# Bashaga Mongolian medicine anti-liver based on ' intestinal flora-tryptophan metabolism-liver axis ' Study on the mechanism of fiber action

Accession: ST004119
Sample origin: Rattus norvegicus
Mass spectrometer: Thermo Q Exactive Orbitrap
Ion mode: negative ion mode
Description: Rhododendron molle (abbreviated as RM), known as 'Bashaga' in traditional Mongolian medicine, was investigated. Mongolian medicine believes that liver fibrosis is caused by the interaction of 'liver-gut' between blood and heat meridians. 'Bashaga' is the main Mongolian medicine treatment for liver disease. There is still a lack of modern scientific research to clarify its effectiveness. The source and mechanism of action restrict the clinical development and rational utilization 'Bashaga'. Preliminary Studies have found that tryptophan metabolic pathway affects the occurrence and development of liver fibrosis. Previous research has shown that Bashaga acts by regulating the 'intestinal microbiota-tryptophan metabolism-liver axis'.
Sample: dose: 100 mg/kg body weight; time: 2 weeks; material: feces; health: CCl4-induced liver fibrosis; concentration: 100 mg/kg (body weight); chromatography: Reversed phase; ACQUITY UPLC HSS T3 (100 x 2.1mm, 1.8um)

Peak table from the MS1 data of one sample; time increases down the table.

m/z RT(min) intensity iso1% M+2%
506.1983 2.81 1.0e5 - -
116.0340 2.81 1.0e5 - -
198.0876 2.81 1.0e5 - -
243.1347 2.81 9.9e4 - -
347.0552 2.81 9.8e4 - -
243.1458 2.81 9.6e4 - -
228.0985 2.81 9.4e4 - -
195.0325 2.81 9.3e4 - -
294.0290 2.81 9.2e4 - -
133.0493 2.81 9.2e4 - -
239.0226 2.81 9.1e4 - -
287.1247 2.81 8.9e4 - -
201.0510 2.81 8.6e4 - -
292.0497 2.81 8.6e4 - -
321.0755 2.81 8.5e4 - -
270.1094 2.81 8.5e4 - -
294.1190 2.81 8.2e4 - -
265.1194 2.81 8.0e4 - -
246.0617 2.81 7.9e4 - -
314.1355 2.81 7.7e4 - -
231.0981 2.81 7.4e4 - -
350.1093 2.81 7.4e4 - -
328.1510 2.81 7.4e4 - -
276.0726 2.81 7.0e4 - -
240.0874 2.81 7.0e4 - -
308.0445 2.81 6.8e4 - -
289.1039 2.81 6.4e4 - -
365.0656 2.81 6.4e4 - -
113.0231 2.81 5.1e4 - -
177.0759 2.81 4.9e4 - -
379.1065 2.85 5.3e5 - -
287.9815 2.85 5.0e5 - -
259.1297 2.85 4.6e5 - -
281.0334 2.85 4.5e5 - -
261.0436 2.85 4.5e5 - -
321.0285 2.85 4.0e5 - -
355.0990 2.85 3.8e5 - -
230.0665 2.85 3.4e5 - -
108.0441 2.85 3.4e5 - -
307.0490 2.85 3.0e5 - -
